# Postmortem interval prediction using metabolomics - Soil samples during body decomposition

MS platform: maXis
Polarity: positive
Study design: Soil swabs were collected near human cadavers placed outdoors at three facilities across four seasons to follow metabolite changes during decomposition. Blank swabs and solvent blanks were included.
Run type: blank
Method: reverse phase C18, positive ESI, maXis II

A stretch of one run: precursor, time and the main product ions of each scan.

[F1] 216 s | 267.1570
161.062 | 161
201.151 | 161
201.991 | 125
207.063 | 181
209.075 | 230
215.021 | 165
220.139 | 214
232.132 | 214
248.241 | 234
265.247 | 294
267.155 | 999

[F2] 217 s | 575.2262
175.033 | 43
233.073 | 78
261.040 | 105
261.106 | 325
262.098 | 90
263.108 | 48
271.028 | 36
337.099 | 949
338.017 | 47
338.078 | 98
338.106 | 95
365.050 | 72
365.134 | 999
365.879 | 46
366.142 | 218
367.099 | 36
368.142 | 47
491.991 | 44
495.039 | 54
507.284 | 53
514.200 | 52
537.238 | 31

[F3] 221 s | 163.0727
105.031 | 133
163.075 | 999

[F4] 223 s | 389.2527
193.066 | 105
243.103 | 85
279.107 | 61
282.818 | 19
283.171 | 25
285.065 | 72
295.038 | 64
304.884 | 18
319.050 | 60
331.154 | 46
331.209 | 49
341.221 | 55
345.146 | 22
347.009 | 88
366.855 | 57
386.966 | 31
387.141 | 103
387.235 | 999

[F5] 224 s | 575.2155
168.969 | 39
227.949 | 23
233.080 | 75
234.054 | 35
234.084 | 29
259.094 | 32
259.133 | 31
261.106 | 417
262.075 | 25
262.101 | 61
266.016 | 22
300.982 | 46
337.103 | 698
338.050 | 24
338.107 | 353
339.116 | 20
358.089 | 34
365.070 | 121
365.133 | 999
366.138 | 146
367.107 | 33
572.059 | 20

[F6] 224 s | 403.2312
187.032 | 149
201.141 | 262
213.107 | 298
219.025 | 221
289.039 | 190
299.179 | 172
321.065 | 190
331.201 | 674
332.190 | 226
337.117 | 687
337.751 | 54
354.838 | 145
374.918 | 158
387.217 | 172
401.225 | 149
401.346 | 176
403.230 | 999

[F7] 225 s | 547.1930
178.979 | 16
206.047 | 12
212.907 | 14
229.903 | 10
233.030 | 38
233.044 | 33
233.081 | 197
234.080 | 30
267.060 | 12
337.012 | 29
337.105 | 999
337.233 | 15
338.068 | 35
338.109 | 223
339.104 | 56
361.954 | 19
365.105 | 11
373.194 | 17
383.042 | 13
400.088 | 21
413.061 | 12
460.318 | 21

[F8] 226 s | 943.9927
224.096 | 32
337.084 | 57
398.916 | 48
400.906 | 20
472.150 | 43
472.863 | 32
504.088 | 33
510.822 | 76
587.975 | 39
602.960 | 41
641.133 | 66
707.168 | 52
845.849 | 37
925.326 | 46
928.777 | 16
943.983 | 999

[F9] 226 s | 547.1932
181.079 | 18
233.014 | 18
233.075 | 204
234.070 | 26
235.078 | 19
253.032 | 15
268.894 | 19
309.113 | 15
319.041 | 13
320.925 | 11
337.011 | 13
337.104 | 999
337.207 | 11
337.915 | 13
338.039 | 18
338.068 | 29
338.110 | 240
339.111 | 27
340.105 | 18
371.180 | 12
505.273 | 12
513.171 | 15

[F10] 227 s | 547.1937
232.925 | 14
233.022 | 13
233.075 | 110
234.075 | 30
235.043 | 17
248.923 | 14
288.311 | 14
311.084 | 11
321.147 | 16
336.008 | 11
336.977 | 20
337.008 | 25
337.101 | 999
338.107 | 193
339.113 | 37
365.114 | 13
451.069 | 17
477.004 | 18
506.296 | 19
522.110 | 14
529.465 | 10
545.019 | 11

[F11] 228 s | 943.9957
234.061 | 71
267.031 | 40
275.057 | 42
326.191 | 40
337.039 | 48
380.178 | 42
410.846 | 26
478.935 | 69
545.972 | 76
582.115 | 43
600.989 | 33
630.993 | 52
632.042 | 38
901.943 | 52
928.445 | 16
931.660 | 44
941.027 | 73
943.985 | 999

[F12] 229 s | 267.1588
164.155 | 459
165.053 | 477
169.098 | 351
209.107 | 765
215.022 | 477
221.117 | 432
222.072 | 459
222.123 | 270
234.104 | 360
245.050 | 468
247.256 | 261
249.151 | 999
249.982 | 351
263.076 | 747
265.142 | 459
265.231 | 333

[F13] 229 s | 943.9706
256.963 | 292
337.198 | 999
359.208 | 415
374.959 | 353
417.126 | 369
433.077 | 568
437.939 | 277
504.298 | 461
509.257 | 906
545.961 | 722
573.034 | 600
593.043 | 722
599.015 | 661
718.041 | 722
741.122 | 369
789.999 | 277
845.268 | 384
884.914 | 323
922.228 | 753
938.717 | 845
940.229 | 553
942.470 | 538

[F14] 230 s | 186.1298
80.051 | 71
99.059 | 57
111.011 | 53
122.058 | 118
127.096 | 59
128.101 | 65
139.101 | 68
141.963 | 62
145.097 | 53
161.965 | 57
163.050 | 81
163.118 | 470
164.118 | 190
168.159 | 66
169.075 | 48
178.962 | 74
179.971 | 57
181.124 | 262
186.129 | 999

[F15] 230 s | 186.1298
100.052 | 25
105.035 | 74
108.021 | 57
143.999 | 64
145.097 | 84
149.102 | 46
162.958 | 32
163.036 | 53
163.068 | 50
163.113 | 999
163.196 | 32
164.079 | 74
164.106 | 64
167.103 | 86
175.070 | 89
181.126 | 301
182.131 | 22
186.130 | 741

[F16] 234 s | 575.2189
185.089 | 27
233.072 | 61
259.098 | 24
261.106 | 431
262.105 | 29
329.205 | 40
336.989 | 37
337.023 | 29
337.106 | 868
337.175 | 27
338.096 | 239
339.104 | 78
365.013 | 31
365.129 | 999
365.195 | 27
366.062 | 63
366.130 | 128
367.147 | 53
503.014 | 32
506.342 | 36
539.980 | 39
542.137 | 24

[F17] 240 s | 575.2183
160.997 | 43
233.068 | 58
234.081 | 48
235.125 | 32
246.908 | 44
261.055 | 39
261.106 | 388
262.104 | 80
264.137 | 35
289.963 | 33
327.251 | 27
331.839 | 27
337.027 | 58
337.100 | 999
338.038 | 29
338.102 | 230
339.147 | 26
365.136 | 684
366.132 | 217
367.107 | 57
496.946 | 31
541.214 | 44

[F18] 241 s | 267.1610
79.051 | 870
95.092 | 169
157.110 | 376
189.118 | 753
194.989 | 675
209.105 | 402
247.082 | 389
251.133 | 999

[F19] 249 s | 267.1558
93.043 | 897
95.088 | 999
205.097 | 724
205.182 | 854
231.120 | 564
245.045 | 680
247.235 | 608
248.192 | 579
263.056 | 927

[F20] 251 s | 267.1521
123.119 | 138
239.157 | 70
245.083 | 41
249.176 | 100
251.116 | 75
267.154 | 999

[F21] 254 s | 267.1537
113.040 | 175
128.988 | 147
171.046 | 249
177.094 | 133
217.070 | 172
225.103 | 263
239.156 | 168
248.143 | 133
263.089 | 133
265.140 | 126
265.192 | 193
267.156 | 999

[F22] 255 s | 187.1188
93.073 | 383
115.016 | 179
124.069 | 277
124.118 | 270
163.059 | 150
163.113 | 277
181.947 | 179
183.972 | 273
187.121 | 999

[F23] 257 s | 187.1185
83.085 | 212
99.045 | 48
107.054 | 245
145.007 | 234
163.061 | 135
187.121 | 999

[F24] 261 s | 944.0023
193.071 | 88
301.992 | 108
327.231 | 115
337.095 | 95
365.111 | 90
424.928 | 100
442.478 | 160
488.691 | 70
489.026 | 60
533.187 | 118
589.019 | 125
602.103 | 80
631.882 | 130
674.507 | 90
677.954 | 118
689.240 | 75
706.056 | 73
742.244 | 80
751.211 | 93
820.990 | 120
929.035 | 98
944.008 | 999

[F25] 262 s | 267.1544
99.117 | 999
175.122 | 920
191.115 | 586
197.004 | 777
206.039 | 888
222.049 | 729
249.209 | 920

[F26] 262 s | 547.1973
198.005 | 13
233.046 | 32
233.076 | 189
261.114 | 15
299.845 | 11
330.901 | 11
336.752 | 11
337.100 | 999
338.038 | 20
338.107 | 292
339.108 | 52
339.847 | 10
343.180 | 18
354.193 | 19
365.142 | 15
509.193 | 20
527.494 | 22

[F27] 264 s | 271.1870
107.084 | 744
199.060 | 999
252.165 | 960

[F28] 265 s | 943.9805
169.081 | 999
183.117 | 475
233.064 | 835
273.130 | 753
291.105 | 655
319.266 | 295
387.157 | 803
417.176 | 573
424.471 | 885
577.073 | 671
581.065 | 409
627.078 | 606
673.302 | 524
704.098 | 671
883.265 | 606
942.360 | 409

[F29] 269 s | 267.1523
121.158 | 44
122.100 | 161
155.025 | 46
233.177 | 124
238.880 | 80
249.143 | 32
249.203 | 115
267.156 | 999

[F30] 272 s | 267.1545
132.113 | 76
181.067 | 152
223.168 | 233
250.171 | 224
263.078 | 207
265.284 | 97
267.155 | 999

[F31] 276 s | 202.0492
93.071 | 120
105.027 | 98
153.091 | 86
183.085 | 120
202.046 | 999

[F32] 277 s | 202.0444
180.029 | 117
181.044 | 131
202.048 | 999

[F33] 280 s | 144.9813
85.071 | 95
121.967 | 786
131.932 | 107
140.026 | 95
144.980 | 999

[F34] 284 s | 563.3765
164.921 | 27
205.023 | 18
216.925 | 13
247.093 | 28
249.145 | 56
251.109 | 24
251.127 | 28
267.049 | 29
277.071 | 27
297.215 | 27
337.107 | 100
338.065 | 14
338.110 | 32
355.145 | 37
377.010 | 21
399.071 | 16
409.302 | 27
435.099 | 15
447.272 | 19
555.245 | 16
556.799 | 20
563.373 | 999

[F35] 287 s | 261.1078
175.069 | 38
242.026 | 45
261.106 | 999

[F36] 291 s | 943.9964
292.928 | 111
307.156 | 176
309.029 | 30
326.986 | 65
421.092 | 65
515.277 | 44
552.876 | 28
600.953 | 49
625.166 | 85
626.946 | 65
629.981 | 71
739.400 | 73
742.800 | 49
790.945 | 109
791.994 | 69
798.406 | 38
897.521 | 103
901.999 | 109
924.851 | 73
943.997 | 999

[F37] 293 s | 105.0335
105.007 | 185
105.033 | 999

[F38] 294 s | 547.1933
205.034 | 14
211.133 | 15
233.075 | 164
234.084 | 26
234.998 | 11
236.839 | 20
261.090 | 21
264.914 | 14
276.094 | 19
319.189 | 13
321.932 | 11
330.321 | 10
337.026 | 22
337.105 | 999
338.107 | 144
339.102 | 29
362.997 | 13
365.150 | 14
369.074 | 18
417.092 | 17
521.061 | 10

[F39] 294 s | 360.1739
104.961 | 106
105.037 | 118
149.015 | 45
162.130 | 64
163.075 | 999
164.071 | 89
167.033 | 68
174.073 | 33
179.058 | 95
222.125 | 52
242.098 | 61
246.118 | 80
248.248 | 35
260.095 | 69
318.878 | 46
343.150 | 50
344.162 | 62
358.342 | 52

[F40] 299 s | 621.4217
227.920 | 26
233.034 | 19
233.082 | 22
249.907 | 21
267.103 | 21
284.101 | 15
291.345 | 14
305.143 | 16
331.201 | 22
336.988 | 22
337.109 | 50
338.105 | 42
342.057 | 14
365.129 | 49
375.040 | 12
436.966 | 17
477.033 | 29
483.523 | 17
488.989 | 11
540.000 | 22
619.113 | 14
621.423 | 999

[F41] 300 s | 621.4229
247.920 | 14
288.949 | 16
307.083 | 15
307.198 | 26
309.175 | 20
309.879 | 20
311.268 | 25
337.084 | 36
337.108 | 35
338.060 | 15
365.116 | 17
370.076 | 14
447.008 | 14
447.187 | 16
458.996 | 20
475.993 | 31
560.975 | 17
583.186 | 29
599.549 | 16
618.430 | 30
619.336 | 16
621.418 | 999

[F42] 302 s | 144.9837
121.949 | 142
121.961 | 103
122.020 | 161
144.980 | 999

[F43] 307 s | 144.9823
104.006 | 155
116.998 | 115
121.968 | 574
123.923 | 174
123.958 | 40
131.951 | 127
144.979 | 999

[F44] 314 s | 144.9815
105.037 | 157
121.921 | 86
121.965 | 532
122.021 | 97
122.986 | 46
144.981 | 999

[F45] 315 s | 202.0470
77.937 | 210
87.033 | 150
95.074 | 135
165.084 | 119
179.119 | 194
198.991 | 31
202.049 | 999

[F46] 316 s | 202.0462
87.027 | 666
174.045 | 999
174.075 | 960

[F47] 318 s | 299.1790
89.065 | 60
135.116 | 78
163.072 | 47
169.122 | 39
176.161 | 21
183.136 | 67
199.165 | 62
239.233 | 68
253.179 | 34
257.244 | 78
258.248 | 35
262.222 | 84
263.181 | 29
280.773 | 18
283.205 | 67
297.187 | 49
297.306 | 14
299.179 | 999

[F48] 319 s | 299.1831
113.095 | 137
171.934 | 115
232.115 | 49
233.746 | 49
251.248 | 102
253.176 | 217
253.262 | 115
255.029 | 49
255.994 | 112
257.255 | 198
274.902 | 123
275.232 | 112
280.219 | 63
299.184 | 999

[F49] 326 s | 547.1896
89.055 | 16
217.067 | 17
231.836 | 10
233.074 | 155
234.084 | 22
261.101 | 24
333.143 | 13
337.102 | 999
338.070 | 14
338.110 | 162
338.185 | 17
338.673 | 10
339.084 | 22
339.104 | 29
339.130 | 12
339.229 | 25
365.129 | 16
400.982 | 14
432.758 | 14
443.073 | 13
475.028 | 12
508.021 | 12

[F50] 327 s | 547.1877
113.957 | 15
115.963 | 20
233.072 | 100
234.066 | 21
235.084 | 18
279.151 | 18
311.251 | 17
315.040 | 28
336.255 | 11
337.023 | 17
337.101 | 999
338.040 | 19
338.105 | 233
339.186 | 14
339.249 | 16
363.178 | 17
392.090 | 13
507.202 | 20
540.789 | 19

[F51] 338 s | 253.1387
93.067 | 109
178.877 | 150
235.175 | 91
235.196 | 91
253.139 | 999

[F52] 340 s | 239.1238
105.028 | 359
117.090 | 209
163.026 | 348
163.075 | 999
194.102 | 136
222.152 | 162

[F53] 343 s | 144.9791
121.946 | 181
121.967 | 426
122.010 | 146
122.035 | 110
144.982 | 999

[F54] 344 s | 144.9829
103.956 | 119
104.008 | 241
105.037 | 291
121.923 | 241
121.943 | 187
121.966 | 999
122.129 | 115

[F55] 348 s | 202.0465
95.082 | 106
165.128 | 175
202.048 | 999

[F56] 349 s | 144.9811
117.065 | 73
121.966 | 688
122.021 | 106
131.954 | 93
138.008 | 89
144.979 | 999

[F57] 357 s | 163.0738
105.033 | 881
163.076 | 999

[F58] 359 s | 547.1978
228.913 | 24
233.052 | 71
233.077 | 142
233.985 | 23
234.066 | 22
261.121 | 26
337.012 | 34
337.100 | 999
338.048 | 22
338.104 | 295
339.087 | 59
340.138 | 31
365.109 | 31
367.134 | 22
403.009 | 24
452.947 | 31
453.005 | 25
487.319 | 23
509.174 | 36
509.307 | 24
527.342 | 18
544.056 | 42

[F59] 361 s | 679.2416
158.959 | 12
243.100 | 10
337.007 | 12
337.032 | 18
337.102 | 439
338.105 | 123
339.118 | 22
365.041 | 46
365.133 | 999
366.102 | 49
366.139 | 169
367.143 | 18

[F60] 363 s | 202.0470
87.029 | 35
89.060 | 31
102.094 | 27
107.051 | 27
109.104 | 9
135.929 | 30
137.078 | 27
137.098 | 26
138.975 | 26
155.064 | 40
156.108 | 28
161.071 | 59
161.097 | 117
162.029 | 26
175.108 | 31
175.143 | 37
183.096 | 29
183.179 | 30
185.101 | 25
188.113 | 46
202.046 | 999

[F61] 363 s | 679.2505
243.089 | 12
266.047 | 11
336.976 | 13
337.104 | 498
338.058 | 11
338.110 | 116
339.114 | 20
364.962 | 10
365.029 | 49
365.134 | 999
366.136 | 198
367.151 | 24
368.148 | 13
397.172 | 12
417.087 | 11
676.400 | 12

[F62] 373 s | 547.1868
196.015 | 50
216.903 | 25
232.893 | 19
233.078 | 135
234.088 | 25
261.111 | 22
270.072 | 14
301.184 | 26
334.991 | 18
337.018 | 34
337.102 | 999
338.049 | 19
338.102 | 143
339.080 | 28
339.112 | 33
340.120 | 15
365.130 | 19
366.112 | 32
432.924 | 17
538.167 | 11

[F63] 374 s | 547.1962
177.088 | 17
207.106 | 23
233.025 | 26
233.078 | 195
234.091 | 67
267.068 | 12
267.160 | 41
301.075 | 25
336.970 | 14
336.994 | 43
337.104 | 999
338.037 | 23
338.101 | 203
339.080 | 12
339.114 | 121
340.917 | 16
347.054 | 28
479.858 | 33
498.961 | 23
545.280 | 21
545.348 | 21
